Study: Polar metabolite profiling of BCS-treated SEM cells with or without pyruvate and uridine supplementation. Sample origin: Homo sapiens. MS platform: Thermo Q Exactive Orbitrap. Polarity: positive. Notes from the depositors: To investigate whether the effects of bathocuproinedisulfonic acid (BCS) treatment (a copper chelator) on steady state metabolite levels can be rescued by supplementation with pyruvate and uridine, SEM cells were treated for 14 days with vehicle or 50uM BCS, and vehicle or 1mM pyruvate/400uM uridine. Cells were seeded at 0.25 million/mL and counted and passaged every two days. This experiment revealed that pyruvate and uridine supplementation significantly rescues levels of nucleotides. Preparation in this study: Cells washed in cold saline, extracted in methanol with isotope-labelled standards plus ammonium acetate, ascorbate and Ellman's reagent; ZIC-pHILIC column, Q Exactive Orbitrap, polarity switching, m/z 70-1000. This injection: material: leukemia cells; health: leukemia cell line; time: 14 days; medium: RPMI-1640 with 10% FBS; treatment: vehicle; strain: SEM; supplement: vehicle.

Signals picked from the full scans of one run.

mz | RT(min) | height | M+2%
252.049 | 18.52 | 4.3e4 | -
238.890 | 18.52 | 4.3e4 | -
626.666 | 18.52 | 4.0e4 | -
338.804 | 18.55 | 3.5e5 | -
382.793 | 18.55 | 1.7e5 | -
218.865 | 18.55 | 1.5e5 | -
542.689 | 18.55 | 1.1e5 | -
340.802 | 18.55 | 1.0e5 | -
460.742 | 18.55 | 9.8e4 | -
444.793 | 18.55 | 7.3e4 | -
504.733 | 18.55 | 6.8e4 | -
384.791 | 18.55 | 5.5e4 | -
164.897 | 18.55 | 5.1e4 | -
181.122 | 18.55 | 5.0e4 | -
462.740 | 18.55 | 4.7e4 | -
664.623 | 18.55 | 4.6e4 | -
176.866 | 18.55 | 4.1e4 | -
712.709 | 18.55 | 3.8e4 | -
300.810 | 18.57 | 2.4e5 | -
260.857 | 18.57 | 1.6e5 | -
420.749 | 18.57 | 1.5e5 | -
250.050 | 18.57 | 1.5e5 | -
360.812 | 18.57 | 9.0e4 | -
544.751 | 18.57 | 6.8e4 | -
429.237 | 18.57 | 5.8e4 | -
606.750 | 18.57 | 5.7e4 | -
628.728 | 18.57 | 5.5e4 | -
278.828 | 18.57 | 5.1e4 | -
243.980 | 18.57 | 4.2e4 | -
604.688 | 18.57 | 3.9e4 | -
176.882 | 18.57 | 3.9e4 | -
180.871 | 18.60 | 1.1e5 | -
558.659 | 18.60 | 7.1e4 | -
644.703 | 18.60 | 5.8e4 | -
582.705 | 18.60 | 5.4e4 | -
328.010 | 18.60 | 5.1e4 | -
176.869 | 18.60 | 5.0e4 | -
766.637 | 18.60 | 4.1e4 | -
457.269 | 18.60 | 3.8e4 | -
125.096 | 18.60 | 3.8e4 | -
262.855 | 18.60 | 3.8e4 | -
96.927 | 18.62 | 4.9e5 | -
354.778 | 18.62 | 2.5e5 | -
232.841 | 18.62 | 2.2e5 | -
276.830 | 18.62 | 1.7e5 | -
398.767 | 18.62 | 1.3e5 | -
370.751 | 18.62 | 9.4e4 | -
356.776 | 18.62 | 9.0e4 | -
414.741 | 18.62 | 8.5e4 | -
476.716 | 18.62 | 8.1e4 | -
560.722 | 18.62 | 8.0e4 | -
482.750 | 18.62 | 7.9e4 | -
138.919 | 18.62 | 7.6e4 | -
520.707 | 18.62 | 6.7e4 | -
234.839 | 18.62 | 6.3e4 | -
498.724 | 18.62 | 6.1e4 | -
422.747 | 18.62 | 5.3e4 | -
438.721 | 18.62 | 5.3e4 | -
172.919 | 18.62 | 5.3e4 | -
682.655 | 18.62 | 4.9e4 | -
400.765 | 18.62 | 4.8e4 | -
698.630 | 18.62 | 4.8e4 | -
560.657 | 18.62 | 4.3e4 | -
782.611 | 18.62 | 4.3e4 | -
478.714 | 18.62 | 4.1e4 | -
562.720 | 18.62 | 4.1e4 | -
492.690 | 18.62 | 3.8e4 | -
314.786 | 18.65 | 3.4e5 | -
316.783 | 18.65 | 1.2e5 | -
376.785 | 18.65 | 1.1e5 | -
460.768 | 18.65 | 7.5e4 | -
622.720 | 18.65 | 5.3e4 | -
536.681 | 18.65 | 4.9e4 | -
186.196 | 18.65 | 4.9e4 | -
252.996 | 18.65 | 4.8e4 | -
660.677 | 18.65 | 4.3e4 | -
378.783 | 18.65 | 4.3e4 | -
744.658 | 18.65 | 4.1e4 | -
620.658 | 18.65 | 4.0e4 | -
436.723 | 18.67 | 9.3e4 | -
476.741 | 18.67 | 5.8e4 | -
598.679 | 18.67 | 5.1e4 | -
147.168 | 18.70 | 4.5e4 | -
290.883 | 18.78 | 1.6e5 | -
173.080 | 18.78 | 1.3e5 | -
434.332 | 18.78 | 5.4e4 | -
279.092 | 18.78 | 4.2e4 | -
256.175 | 18.99 | 4.0e4 | -
306.857 | 19.01 | 1.9e5 | -
494.766 | 19.01 | 5.2e4 | -
350.846 | 19.01 | 4.7e4 | -
228.195 | 19.04 | 1.7e5 | -
125.107 | 19.04 | 1.1e5 | -
372.827 | 19.04 | 9.2e4 | -
412.820 | 19.04 | 5.8e4 | -
139.075 | 19.04 | 4.3e4 | -
250.891 | 19.07 | 2.8e5 | -
304.247 | 19.07 | 9.6e4 | -
211.096 | 19.07 | 5.7e4 | -
185.117 | 19.07 | 4.7e4 | -
295.210 | 19.07 | 4.2e4 | -
151.111 | 19.09 | 6.5e4 | -
169.085 | 19.12 | 6.0e4 | -
274.910 | 19.14 | 2.1e5 | -
290.883 | 19.14 | 1.9e5 | -
356.854 | 19.14 | 1.1e5 | -
340.880 | 19.14 | 1.0e5 | -
396.846 | 19.14 | 6.4e4 | -
462.818 | 19.14 | 4.8e4 | -
446.844 | 19.14 | 4.2e4 | -
180.964 | 19.14 | 4.0e4 | -
202.917 | 19.14 | 4.0e4 | -
193.143 | 19.20 | 9.5e4 | -
312.899 | 19.22 | 4.4e4 | -
115.075 | 19.22 | 4.0e4 | -
79.021 | 19.22 | 3.9e4 | -
139.018 | 19.25 | 7.3e4 | -
143.154 | 19.27 | 1.0e5 | -
194.084 | 19.30 | 4.2e4 | -
102.013 | 19.33 | 3.8e4 | -
234.133 | 19.35 | 1.6e5 | -
186.944 | 19.35 | 7.7e4 | -
168.123 | 19.35 | 6.7e4 | -
169.122 | 19.35 | 6.3e4 | -
239.127 | 19.35 | 6.1e4 | -
438.838 | 19.40 | 4.8e4 | -
218.948 | 19.43 | 7.5e4 | -
107.070 | 19.43 | 5.4e4 | -
202.921 | 19.46 | 6.5e4 | -
170.117 | 19.46 | 4.2e4 | -
378.871 | 19.51 | 4.8e4 | -
120.023 | 19.53 | 7.1e4 | -
234.076 | 19.53 | 6.7e4 | -
153.091 | 19.53 | 6.1e4 | -
250.987 | 19.53 | 5.5e4 | -
422.862 | 19.56 | 4.3e4 | -
222.112 | 19.59 | 4.2e4 | -
293.195 | 19.59 | 3.9e4 | -
234.917 | 19.61 | 3.4e5 | -
168.946 | 19.61 | 2.0e5 | -
101.059 | 19.61 | 9.3e4 | -
140.971 | 19.61 | 8.5e4 | -
380.872 | 19.61 | 6.1e4 | -
362.896 | 19.61 | 5.5e4 | -
226.936 | 19.61 | 5.2e4 | -
318.898 | 19.61 | 4.3e4 | -
309.226 | 19.66 | 8.2e4 | -
152.128 | 19.66 | 6.6e4 | -
139.111 | 19.66 | 5.1e4 | -
111.091 | 19.69 | 3.9e5 | -
226.179 | 19.69 | 1.3e5 | -
104.070 | 19.69 | 1.0e5 | -
214.090 | 19.69 | 6.2e4 | -
139.123 | 19.72 | 4.8e5 | -
197.016 | 19.72 | 1.2e5 | -
154.044 | 19.72 | 1.0e5 | -
182.165 | 19.72 | 5.6e4 | -
375.935 | 19.74 | 5.5e4 | -
351.935 | 19.79 | 8.9e4 | -
74.060 | 19.79 | 7.5e4 | -
130.086 | 19.79 | 4.5e4 | -
390.875 | 19.79 | 4.3e4 | -
130.050 | 19.87 | 7.0e4 | -
219.982 | 19.87 | 4.7e4 | -
119.039 | 19.90 | 8.0e4 | -
218.110 | 19.90 | 7.8e4 | -
297.958 | 19.90 | 7.6e4 | -
393.288 | 19.90 | 6.0e4 | -
143.039 | 19.93 | 2.3e5 | -
239.138 | 19.93 | 2.2e5 | -
374.901 | 19.93 | 1.9e5 | -
296.924 | 19.93 | 1.4e5 | -
146.980 | 19.93 | 1.2e5 | -
233.967 | 19.93 | 6.4e4 | -
241.154 | 19.93 | 6.0e4 | -
161.050 | 19.95 | 1.2e5 | -
213.098 | 19.95 | 1.1e5 | -
273.959 | 19.95 | 6.8e4 | -
274.993 | 19.95 | 5.8e4 | -
452.879 | 19.95 | 4.0e4 | -
378.898 | 19.95 | 3.8e4 | -
144.982 | 19.98 | 3.2e5 | -
244.190 | 19.98 | 1.1e5 | -
198.000 | 19.98 | 9.6e4 | -
190.107 | 19.98 | 4.9e4 | -
1001.785 | 28.10 | 4.4e4 | -
1000.782 | 28.12 | 4.7e4 | -
